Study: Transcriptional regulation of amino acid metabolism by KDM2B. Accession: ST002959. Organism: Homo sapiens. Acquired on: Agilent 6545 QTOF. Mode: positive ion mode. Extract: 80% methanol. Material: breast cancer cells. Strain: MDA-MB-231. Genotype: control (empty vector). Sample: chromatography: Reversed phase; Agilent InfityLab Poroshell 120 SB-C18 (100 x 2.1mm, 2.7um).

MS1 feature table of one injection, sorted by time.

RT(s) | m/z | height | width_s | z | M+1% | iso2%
1000 | 459.4144 | 3.6e5 | 9 | - | - | -
1000 | 386.3253 | 3.4e5 | 11 | - | - | -
1000 | 173.1318 | 2.6e5 | 12 | - | - | -
1000 | 186.9810 | 2.4e5 | 268 | - | - | -
1000 | 163.1478 | 2.1e5 | 5 | - | - | -
1000 | 315.1733 | 2.1e5 | 4 | - | - | -
1000 | 191.1420 | 2.0e5 | 8 | - | - | -
1000 | 181.1582 | 1.9e5 | 12 | - | - | -
1000 | 408.3077 | 1.5e5 | 10 | - | - | -
1000 | 418.3152 | 1.5e5 | 5 | - | - | -
1000 | 390.2841 | 1.0e6 | 4 | - | - | -
1000 | 226.1797 | 9.6e5 | 11 | - | - | -
1000 | 95.0858 | 3.5e5 | 245 | - | - | -
1000 | 329.2098 | 2.3e5 | 4 | - | - | -
1000 | 211.1687 | 2.2e5 | 18 | - | - | -
1000 | 660.4871 | 1.7e5 | 5 | 1 | 34 | -
1001 | 141.9583 | 9.8e5 | 316 | - | - | -
1001 | 221.1891 | 2.0e5 | 43 | - | - | -
1001 | 374.3619 | 1.9e5 | 4 | - | - | -
1002 | 162.9888 | 9.6e5 | 148 | - | - | -
1002 | 298.2729 | 2.9e5 | 8 | - | - | -
1002 | 197.0100 | 9.0e5 | 203 | 1 | 5 | -
1002 | 114.0912 | 2.4e5 | 44 | - | - | -
1002 | 362.2892 | 1.6e5 | 8 | - | - | -
1003 | 327.3357 | 3.7e5 | 4 | - | - | -
1003 | 319.1554 | 1.7e5 | 4 | - | - | -
1004 | 405.2987 | 1.6e5 | 23 | - | - | -
1005 | 288.2528 | 1.3e6 | 4 | 1 | 16 | -
1005 | 253.2156 | 9.7e5 | 5 | 1 | 16 | -
1005 | 225.2206 | 5.0e5 | 5 | - | - | -
1005 | 293.2079 | 3.3e5 | 4 | - | - | -
1005 | 342.2993 | 1.5e5 | 11 | - | - | -
1005 | 316.2841 | 1.4e6 | 5 | - | - | -
1005 | 396.2402 | 1.3e6 | 4 | 1 | 22 | 5
1005 | 314.2679 | 7.3e5 | 4 | - | - | -
1005 | 379.2142 | 2.0e5 | 5 | - | - | -
1005 | 239.2361 | 1.8e5 | 8 | - | - | -
1005 | 399.3462 | 1.6e5 | 29 | - | - | -
1006 | 564.4289 | 4.1e5 | 32 | 1 | 41 | -
1006 | 328.2138 | 3.2e5 | 5 | - | - | -
1006 | 237.2204 | 2.5e5 | 6 | - | - | -
1006 | 361.3121 | 1.8e5 | 22 | - | - | -
1006 | 273.2417 | 1.8e5 | 4 | - | - | -
1007 | 255.2311 | 1.3e6 | 5 | 1 | 15 | -
1007 | 317.2682 | 3.1e5 | 4 | - | - | -
1007 | 370.3307 | 2.1e5 | 6 | - | - | -
1007 | 223.2049 | 3.7e5 | 7 | - | - | -
1007 | 430.3873 | 3.1e5 | 3 | - | - | -
1007 | 354.3547 | 2.0e5 | 9 | - | - | -
1007 | 324.2889 | 1.5e5 | 8 | - | - | -
1008 | 308.2937 | 1.6e5 | 8 | - | - | -
1009 | 298.2729 | 2.8e5 | 5 | - | - | -
1009 | 272.2576 | 3.4e5 | 6 | - | - | -
1009 | 400.3775 | 2.4e5 | 6 | - | - | -
1009 | 422.3649 | 1.5e5 | 31 | - | - | -
1010 | 339.2061 | 4.4e5 | 3 | 1 | 30 | -
1010 | 367.3665 | 3.1e5 | 15 | - | - | -
1010 | 241.2267 | 2.8e5 | 127 | - | - | -
1011 | 672.4104 | 1.6e5 | 5 | 1 | 48 | -
1012 | 192.9787 | 5.0e5 | 196 | - | - | -
1012 | 716.4368 | 2.0e5 | 8 | 1 | 52 | -
1012 | 310.9133 | 1.9e5 | 121 | - | - | -
1012 | 131.9749 | 1.7e5 | 12 | - | - | -
1012 | 388.3929 | 1.2e6 | 4 | 1 | 32 | -
1012 | 353.3516 | 9.2e5 | 10 | - | - | -
1012 | 372.3465 | 8.1e5 | 4 | 1 | 20 | -
1012 | 400.1666 | 4.1e5 | 3 | 1 | 35 | -
1012 | 300.2886 | 2.0e5 | 6 | - | - | -
1012 | 330.2632 | 2.0e5 | 10 | - | - | -
1012 | 610.1821 | 1.7e5 | 25 | 1 | 51 | -
1013 | 383.1399 | 1.3e6 | 4 | 1 | 26 | -
1013 | 281.2579 | 1.3e6 | 7 | 1 | 17 | -
1013 | 428.1981 | 3.4e5 | 4 | - | - | -
1013 | 371.0999 | 2.6e5 | 59 | 1 | 32 | -
1013 | 480.1558 | 2.4e5 | 6 | 1 | 35 | -
1013 | 760.4626 | 1.6e5 | 8 | - | - | -
1014 | 412.4043 | 4.8e5 | 41 | - | - | -
1014 | 442.4418 | 3.2e5 | 21 | 1 | 38 | -
1014 | 114.0913 | 2.0e5 | 13 | - | - | -
1014 | 278.2679 | 1.8e5 | 3 | - | - | -
1014 | 293.1737 | 1.6e5 | 11 | - | - | -
1014 | 261.2417 | 2.0e5 | 4 | - | - | -
1015 | 131.9610 | 2.0e5 | 68 | - | - | -
1015 | 494.3224 | 1.6e5 | 9 | 1 | 33 | -
1016 | 381.3824 | 3.6e5 | 8 | 1 | 25 | -
1017 | 326.2683 | 5.9e5 | 6 | - | - | -
1017 | 416.3905 | 4.2e5 | 48 | - | - | -
1017 | 253.2521 | 3.5e5 | 3 | - | - | -
1017 | 322.2947 | 2.3e5 | 3 | - | - | -
1017 | 420.1530 | 1.8e5 | 45 | - | - | -
1019 | 328.3200 | 3.9e5 | 8 | - | - | -
1019 | 502.2920 | 2.2e5 | 4 | 1 | 32 | -
1019 | 315.2518 | 1.9e5 | 3 | - | - | -
1019 | 343.2830 | 1.8e5 | 7 | - | - | -
1019 | 321.2393 | 7.0e5 | 6 | - | - | -
1019 | 311.2934 | 6.6e5 | 5 | 1 | 23 | -
1019 | 636.5919 | 6.5e5 | 7 | 1 | 39 | 17
1019 | 366.3207 | 5.5e5 | 4 | 1 | 18 | -
1019 | 458.3261 | 2.3e5 | 3 | - | - | -
1019 | 229.1985 | 2.2e5 | 84 | - | - | -
1019 | 349.2936 | 1.5e5 | 3 | - | - | -
1020 | 330.2992 | 2.7e5 | 7 | - | - | -
1020 | 183.1010 | 1.8e5 | 147 | - | - | -
1020 | 385.2028 | 1.7e5 | 8 | - | - | -
1020 | 414.4111 | 1.6e5 | 3 | - | - | -
1021 | 425.4089 | 7.1e5 | 11 | - | - | -
1021 | 265.2518 | 3.3e5 | 19 | - | - | -
1021 | 341.3508 | 2.5e5 | 8 | - | - | -
1021 | 253.2154 | 1.0e6 | 5 | 1 | 18 | -
1021 | 410.3468 | 7.2e5 | 4 | - | - | -
1021 | 272.2572 | 5.1e5 | 5 | - | - | -
1021 | 293.2081 | 3.9e5 | 5 | - | - | -
1021 | 324.2518 | 2.7e5 | 4 | - | - | -
1021 | 323.2554 | 2.6e5 | 14 | - | - | -
1021 | 398.3734 | 2.2e5 | 13 | - | - | -
1022 | 370.2943 | 4.7e5 | 6 | - | - | -
1022 | 227.2108 | 1.9e5 | 94 | - | - | -
1023 | 454.3733 | 7.7e5 | 5 | 1 | 22 | -
1023 | 369.3830 | 6.5e5 | 11 | - | - | -
1023 | 298.2730 | 4.7e5 | 4 | - | - | -
1023 | 586.3979 | 3.2e5 | 22 | 1 | 40 | -
1023 | 402.3754 | 2.9e5 | 49 | 1 | 28 | -
1023 | 426.4115 | 2.4e5 | 12 | - | - | -
1023 | 318.2995 | 1.2e6 | 19 | 1 | 22 | -
1023 | 438.2659 | 6.9e5 | 11 | 1 | 32 | -
1023 | 361.3260 | 4.8e5 | 12 | - | - | -
1023 | 414.3208 | 3.4e5 | 6 | 1 | 36 | -
1023 | 397.4136 | 2.5e5 | 12 | - | - | -
1023 | 395.3981 | 2.1e5 | 13 | - | - | -
1023 | 367.2948 | 1.6e5 | 5 | - | - | -
1024 | 498.3990 | 6.4e5 | 4 | 1 | 23 | -
1024 | 438.4116 | 1.7e5 | 17 | - | - | -
1024 | 172.9875 | 1.7e5 | 74 | - | - | -
1025 | 436.2602 | 1.2e6 | 4 | 1 | 27 | -
1025 | 380.1968 | 1.1e6 | 4 | - | - | -
1025 | 700.5060 | 6.5e5 | 3 | 1 | 44 | 16
1025 | 283.0719 | 2.9e5 | 3 | - | - | -
1025 | 158.0121 | 2.3e5 | 15 | - | - | -
1025 | 385.1525 | 1.9e5 | 3 | - | - | -
1025 | 422.2888 | 1.3e6 | 4 | 1 | 30 | -
1025 | 405.2620 | 5.0e5 | 4 | 1 | 26 | -
1025 | 542.4241 | 4.9e5 | 5 | 1 | 41 | -
1025 | 127.1115 | 2.5e5 | 3 | - | - | -
1025 | 372.2397 | 1.9e5 | 6 | - | - | -
1025 | 114.0548 | 1.8e5 | 14 | - | - | -
1025 | 346.3305 | 1.7e5 | 14 | - | - | -
1026 | 586.4516 | 7.4e5 | 3 | 1 | 33 | -
1026 | 368.3151 | 4.3e5 | 6 | - | - | -
1026 | 458.3469 | 3.7e5 | 6 | 1 | 29 | -
1027 | 407.2780 | 4.5e5 | 4 | - | - | -
1027 | 301.2729 | 2.6e5 | 10 | - | - | -
1027 | 424.3049 | 2.6e5 | 4 | - | - | -
1028 | 381.2958 | 1.1e6 | 6 | 1 | 20 | -
1028 | 630.4776 | 7.0e5 | 4 | 1 | 34 | -
1028 | 647.6448 | 4.1e5 | 6 | 1 | 53 | -
1028 | 334.2945 | 3.6e5 | 8 | 1 | 26 | -
1028 | 404.3720 | 3.5e5 | 8 | - | - | -
1028 | 459.2393 | 3.2e5 | 6 | 1 | 28 | -
1028 | 402.3375 | 2.5e5 | 5 | - | - | -
1028 | 327.3359 | 1.5e5 | 6 | - | - | -
1028 | 341.3042 | 1.1e6 | 8 | 1 | 20 | -
1028 | 267.2671 | 4.9e5 | 150 | 1 | 23 | -
1028 | 502.3718 | 4.0e5 | 5 | 1 | 34 | -
1028 | 674.5033 | 3.3e5 | 5 | 1 | 36 | -
1028 | 315.2518 | 2.4e5 | 5 | - | - | -
1028 | 547.4004 | 1.8e5 | 8 | - | - | -
1029 | 718.5296 | 1.5e5 | 4 | 1 | 32 | -
1030 | 326.3046 | 5.8e5 | 7 | - | - | -
1030 | 295.2737 | 4.7e5 | 14 | - | - | -
1030 | 546.3995 | 3.7e5 | 7 | - | - | -
1030 | 358.3306 | 2.3e5 | 12 | - | - | -
1031 | 281.2467 | 5.5e5 | 7 | - | - | -
1031 | 590.4253 | 3.6e5 | 6 | 1 | 38 | -
1031 | 321.2389 | 1.8e5 | 3 | - | - | -
1031 | 962.6353 | 1.8e5 | 11 | 1 | 62 | -
1031 | 348.3098 | 1.6e5 | 60 | - | - | -
1032 | 199.1800 | 7.5e5 | 156 | - | - | -
1032 | 303.2518 | 6.7e5 | 4 | - | - | -
1032 | 320.2789 | 6.2e5 | 4 | - | - | -
1032 | 634.4520 | 3.5e5 | 6 | 1 | 40 | -
1032 | 678.4781 | 2.4e5 | 6 | 1 | 49 | -
1032 | 325.2339 | 1.8e5 | 4 | - | - | -
1032 | 395.3986 | 1.7e5 | 5 | - | - | -
1032 | 407.2673 | 1.1e6 | 3 | 1 | 27 | -
1032 | 435.2996 | 2.7e5 | 4 | - | - | -
1032 | 232.0749 | 2.6e5 | 4 | - | - | -
1032 | 722.5044 | 1.9e5 | 7 | 1 | 40 | -
1032 | 709.5978 | 1.6e5 | 10 | - | - | -
1033 | 362.2103 | 6.2e5 | 4 | - | - | -
1033 | 157.1331 | 3.7e5 | 325 | - | - | -
1034 | 127.0726 | 1.6e5 | 7 | - | - | -
1035 | 430.4063 | 2.5e5 | 30 | - | - | -
1035 | 399.3571 | 6.3e5 | 5 | 1 | 29 | -
1035 | 335.1643 | 2.1e5 | 13 | - | - | -
1036 | 131.9749 | 1.8e5 | 4 | - | - | -
1036 | 275.1633 | 1.5e5 | 11 | - | - | -
1037 | 330.2092 | 8.7e5 | 11 | - | - | -
1037 | 422.2886 | 8.4e5 | 4 | 1 | 26 | -
1037 | 532.4390 | 4.5e5 | 43 | 1 | 40 | -
1037 | 89.1157 | 4.3e5 | 265 | - | - | -
1037 | 127.1114 | 3.8e5 | 4 | - | - | -
1037 | 436.4326 | 2.0e5 | 43 | - | - | -
1037 | 416.2659 | 1.8e5 | 6 | - | - | -
1037 | 456.3317 | 1.7e5 | 5 | - | - | -
1037 | 367.1313 | 3.8e5 | 5 | 1 | 27 | -
1037 | 336.3095 | 2.4e5 | 9 | - | - | -
1038 | 281.2467 | 6.5e5 | 6 | 1 | 20 | -
1039 | 380.3355 | 3.5e5 | 6 | - | - | -
1039 | 496.3396 | 3.0e5 | 5 | 1 | 24 | -
1040 | 424.3621 | 4.9e5 | 9 | - | - | -
1040 | 381.3822 | 4.2e5 | 8 | 1 | 27 | -
1042 | 360.3611 | 2.2e5 | 56 | - | - | -
1042 | 117.1020 | 2.1e5 | 7 | - | - | -
1042 | 688.5207 | 1.4e6 | 8 | 1 | 37 | 10
1042 | 468.3881 | 6.8e5 | 8 | 1 | 24 | -
1042 | 290.2684 | 5.8e5 | 5 | - | - | -
1042 | 272.2575 | 5.0e5 | 5 | - | - | -
1042 | 295.2232 | 3.5e5 | 3 | - | - | -
1042 | 274.2728 | 2.9e5 | 109 | - | - | -
1042 | 361.3119 | 2.5e5 | 80 | - | - | -
1042 | 398.3618 | 2.1e5 | 6 | - | - | -
1042 | 131.9610 | 1.8e5 | 9 | - | - | -
1042 | 454.4605 | 1.6e5 | 11 | - | - | -
1043 | 512.4147 | 8.3e5 | 9 | 1 | 33 | -
1043 | 732.5454 | 6.9e5 | 8 | 1 | 45 | -
1043 | 389.2677 | 2.6e5 | 5 | - | - | -
1043 | 357.2988 | 1.5e5 | 6 | - | - | -
1044 | 556.4418 | 1.2e6 | 8 | 1 | 29 | 7
1044 | 255.2311 | 1.1e6 | 5 | 1 | 14 | -
1044 | 181.0490 | 7.4e5 | 7 | - | - | -
1044 | 336.3254 | 4.7e5 | 4 | - | - | -
1044 | 413.2652 | 3.1e5 | 6 | - | - | -
1044 | 776.5725 | 2.7e5 | 8 | 1 | 42 | -
1044 | 500.3357 | 1.5e5 | 4 | - | - | -
1044 | 593.5969 | 7.1e5 | 88 | - | - | -
1044 | 292.2840 | 6.8e5 | 4 | - | - | -
1044 | 275.2573 | 5.8e5 | 4 | 1 | 15 | -
1044 | 300.2885 | 2.8e5 | 5 | - | - | -
1045 | 130.1587 | 5.1e5 | 319 | - | - | -
1045 | 440.2674 | 2.6e5 | 8 | - | - | -
1046 | 321.2391 | 2.8e5 | 4 | - | - | -
1046 | 114.0912 | 1.9e5 | 11 | - | - | -
1046 | 319.2839 | 1.8e5 | 4 | - | - | -
1047 | 316.2841 | 1.4e6 | 4 | 1 | 28 | -
1047 | 269.2465 | 7.5e5 | 5 | 1 | 15 | -
1047 | 422.2887 | 7.5e5 | 4 | 1 | 23 | -
1047 | 344.3145 | 4.8e5 | 5 | - | - | -
1047 | 263.2364 | 3.2e5 | 5 | - | - | -
1047 | 405.2623 | 3.0e5 | 4 | - | - | -
1047 | 287.2573 | 2.0e5 | 4 | - | - | -
1047 | 417.3350 | 1.7e5 | 6 | - | - | -
1047 | 295.2620 | 1.5e5 | 16 | - | - | -
1048 | 380.3355 | 5.1e5 | 4 | - | - | -
1048 | 448.3494 | 3.6e5 | 62 | - | - | -
1048 | 372.3467 | 1.5e5 | 5 | - | - | -
1049 | 424.3621 | 5.3e5 | 3 | - | - | -
1049 | 302.2676 | 2.8e5 | 5 | - | - | -
1049 | 348.2734 | 2.7e5 | 4 | - | - | -
1049 | 286.2730 | 2.6e5 | 5 | - | - | -
1049 | 336.3255 | 1.1e6 | 5 | 1 | 24 | -
1049 | 594.6009 | 3.1e5 | 85 | - | - | -
1049 | 334.2944 | 1.8e5 | 7 | - | - | -
1049 | 323.2556 | 1.7e5 | 6 | - | - | -
1050 | 468.3882 | 5.0e5 | 4 | - | - | -
1050 | 535.4373 | 1.6e5 | 20 | - | - | -
1051 | 414.2990 | 8.6e5 | 4 | 1 | 25 | -
1051 | 389.2677 | 5.2e5 | 4 | 1 | 24 | -
1051 | 452.3363 | 2.1e5 | 4 | - | - | -
1051 | 172.9875 | 1.7e5 | 58 | - | - | -
1052 | 386.3614 | 8.3e5 | 8 | - | - | -
1052 | 340.3199 | 4.6e5 | 3 | - | - | -
1052 | 534.4338 | 4.0e5 | 28 | - | - | -
1052 | 554.1739 | 3.1e5 | 4 | 1 | 44 | 37
1052 | 414.4110 | 2.4e5 | 29 | 1 | 31 | -
1052 | 458.4377 | 1.5e5 | 27 | - | - | -
1053 | 496.3396 | 6.8e5 | 5 | 1 | 32 | -
1053 | 117.0910 | 2.3e5 | 44 | - | - | -
1053 | 522.4359 | 2.2e5 | 39 | - | - | -
1053 | 343.2624 | 1.4e6 | 4 | 1 | 24 | -
1053 | 371.3151 | 8.2e5 | 6 | 1 | 23 | -
1053 | 388.3407 | 5.5e5 | 7 | - | - | -
1053 | 280.2627 | 4.3e5 | 4 | - | - | -
1054 | 387.3645 | 4.0e5 | 23 | - | - | -
1054 | 416.3724 | 2.5e5 | 9 | - | - | -
1054 | 429.4282 | 1.6e5 | 9 | - | - | -
1055 | 352.3198 | 1.4e6 | 6 | 1 | 26 | -
1055 | 472.4526 | 4.4e5 | 80 | - | - | -
1055 | 397.3779 | 1.8e5 | 7 | - | - | -
1056 | 527.4664 | 3.9e5 | 20 | - | - | -
1056 | 315.2519 | 2.7e5 | 5 | - | - | -
1056 | 548.4508 | 1.8e5 | 34 | - | - | -
1056 | 492.4039 | 1.3e6 | 46 | - | - | -
1056 | 368.4241 | 7.9e5 | 4 | 1 | 25 | -
1056 | 441.2965 | 4.2e5 | 48 | 1 | 32 | -
1056 | 738.5477 | 1.8e5 | 18 | - | - | -
1057 | 571.5287 | 3.6e5 | 22 | 1 | 49 | -
1057 | 586.3979 | 3.4e5 | 81 | - | - | -
1057 | 520.4348 | 3.4e5 | 41 | - | - | -
1057 | 340.3475 | 1.7e5 | 3 | - | - | -
1057 | 473.4565 | 1.6e5 | 69 | - | - | -
1058 | 314.2681 | 4.5e5 | 4 | - | - | -
1058 | 334.2943 | 3.5e5 | 5 | - | - | -
1058 | 317.2679 | 2.7e5 | 4 | - | - | -
1058 | 284.2655 | 2.2e5 | 5 | - | - | -
1059 | 316.2834 | 8.5e5 | 6 | - | - | -
1059 | 313.2730 | 7.5e5 | 5 | - | - | -
1059 | 344.3145 | 3.3e5 | 6 | - | - | -
1059 | 321.2393 | 1.8e5 | 5 | - | - | -
1059 | 275.1634 | 1.7e5 | 22 | - | - | -
1060 | 272.2571 | 5.7e5 | 4 | 1 | 12 | -
1060 | 255.2312 | 5.5e5 | 6 | - | - | -
1060 | 377.2274 | 1.6e5 | 4 | - | - | -
1061 | 251.0457 | 5.6e5 | 10 | 1 | 13 | -
1061 | 327.2994 | 3.4e5 | 4 | - | - | -
1061 | 408.2286 | 1.9e5 | 11 | - | - | -
1061 | 287.2360 | 1.6e5 | 6 | - | - | -
1062 | 391.2017 | 9.7e5 | 8 | 1 | 24 | -
1062 | 395.3554 | 1.9e5 | 11 | - | - | -
1062 | 685.4339 | 1.7e5 | 21 | - | - | -
1063 | 736.5422 | 1.2e6 | 22 | 1 | 52 | -
1063 | 493.4077 | 4.1e5 | 43 | - | - | -
1063 | 384.3455 | 2.5e5 | 4 | - | - | -
1063 | 114.0548 | 1.6e5 | 8 | - | - | -
1063 | 764.5724 | 5.6e5 | 24 | 1 | 60 | 18
1063 | 750.5561 | 3.8e5 | 27 | 1 | 56 | -
1063 | 185.1642 | 2.1e5 | 216 | - | - | -
1063 | 401.3805 | 2.0e5 | 41 | - | - | -
1063 | 509.4034 | 1.9e5 | 3 | - | - | -
1063 | 684.2017 | 1.8e5 | 15 | - | - | -
1064 | 300.2887 | 4.2e5 | 6 | 1 | 27 | -
1065 | 350.3258 | 5.0e5 | 11 | 1 | 23 | -
1065 | 269.2579 | 2.1e5 | 6 | - | - | -
1065 | 597.4563 | 2.0e5 | 10 | 1 | 44 | -
1066 | 702.5338 | 1.0e6 | 8 | 1 | 40 | 11
1066 | 394.3522 | 7.4e5 | 11 | - | - | -
1066 | 436.2607 | 3.2e5 | 9 | - | - | -
1066 | 790.5879 | 1.9e5 | 10 | 1 | 54 | -
1066 | 367.3351 | 1.8e5 | 6 | - | - | -
1067 | 746.5602 | 4.5e5 | 10 | 1 | 40 | -
1067 | 381.3824 | 3.4e5 | 6 | - | - | -
1067 | 131.9749 | 1.7e5 | 10 | - | - | -
1067 | 377.3252 | 1.5e5 | 9 | - | - | -
1067 | 438.3780 | 1.2e6 | 10 | 1 | 28 | -
1067 | 327.2880 | 1.5e5 | 9 | - | - | -
1068 | 309.2893 | 5.5e5 | 10 | - | - | -
1068 | 200.1636 | 5.2e5 | 5 | 1 | 15 | -
1068 | 417.2985 | 1.7e5 | 22 | - | - | -
1068 | 470.3483 | 1.7e5 | 10 | - | - | -
1069 | 441.4109 | 5.2e5 | 76 | - | - | -
1069 | 251.2362 | 4.0e5 | 5 | - | - | -
1069 | 346.2938 | 3.0e5 | 10 | - | - | -
1069 | 390.3108 | 1.8e5 | 5 | - | - | -
1069 | 311.2934 | 1.6e5 | 18 | - | - | -
1070 | 122.9747 | 3.5e5 | 11 | - | - | -
1070 | 508.4202 | 3.0e5 | 108 | - | - | -
1070 | 348.2735 | 2.8e5 | 3 | - | - | -
1070 | 553.4288 | 2.7e5 | 10 | - | - | -
1070 | 205.1613 | 2.0e5 | 65 | - | - | -
1070 | 293.1735 | 1.6e5 | 69 | - | - | -
1070 | 375.3101 | 2.2e5 | 3 | - | - | -
1071 | 578.4130 | 2.3e5 | 8 | - | - | -
1071 | 297.2776 | 2.2e5 | 18 | - | - | -
1072 | 477.2908 | 7.2e5 | 7 | - | - | -
1073 | 522.3503 | 1.1e6 | 8 | 1 | 31 | 5
1073 | 550.3801 | 5.3e5 | 8 | 1 | 34 | -
1073 | 391.2827 | 4.4e5 | 41 | - | - | -
1073 | 301.3202 | 4.2e5 | 4 | - | - | -
1073 | 509.3182 | 1.9e5 | 4 | - | - | -
1073 | 269.2465 | 1.9e5 | 6 | - | - | -
1073 | 564.3968 | 1.7e5 | 6 | - | - | -
1073 | 323.3051 | 1.5e5 | 18 | - | - | -
1074 | 356.3509 | 1.4e6 | 6 | 1 | 25 | -
1074 | 86.0968 | 5.0e5 | 165 | - | - | -
1074 | 330.2989 | 2.9e5 | 10 | - | - | -
1074 | 471.4777 | 2.2e5 | 28 | - | - | -
1074 | 587.3992 | 1.5e5 | 76 | - | - | -
1074 | 299.2572 | 1.3e6 | 4 | - | - | -
1074 | 316.2840 | 1.2e6 | 4 | 1 | 15 | -
1074 | 442.4418 | 9.9e5 | 54 | 1 | 32 | -
1074 | 281.2465 | 5.4e5 | 6 | 1 | 16 | -
1074 | 468.4578 | 4.3e5 | 32 | 1 | 41 | -
1074 | 445.4249 | 3.6e5 | 79 | - | - | -
1074 | 600.4120 | 2.9e5 | 57 | - | - | -
1074 | 321.2390 | 2.5e5 | 3 | - | - | -
1074 | 344.3144 | 2.0e5 | 3 | - | - | -
1075 | 228.1950 | 1.5e6 | 90 | - | - | -
1075 | 331.2476 | 1.1e6 | 33 | - | - | -
1075 | 509.5038 | 5.7e5 | 15 | 1 | 35 | -
1075 | 354.3354 | 5.1e5 | 5 | 1 | 26 | -
1075 | 409.3844 | 4.6e5 | 96 | - | - | -
1075 | 589.5589 | 4.2e5 | 94 | - | - | -
1075 | 300.2886 | 3.6e5 | 6 | - | - | -
1075 | 545.4769 | 3.6e5 | 60 | - | - | -
1075 | 673.5645 | 2.2e5 | 41 | - | - | -
1075 | 315.3066 | 1.7e5 | 40 | - | - | -
1076 | 242.2107 | 4.8e5 | 62 | - | - | -
1076 | 535.3997 | 1.5e5 | 6 | - | - | -
1078 | 370.3667 | 4.3e5 | 5 | - | - | -
1078 | 353.3398 | 3.6e5 | 5 | - | - | -
1078 | 371.3694 | 3.0e5 | 36 | - | - | -
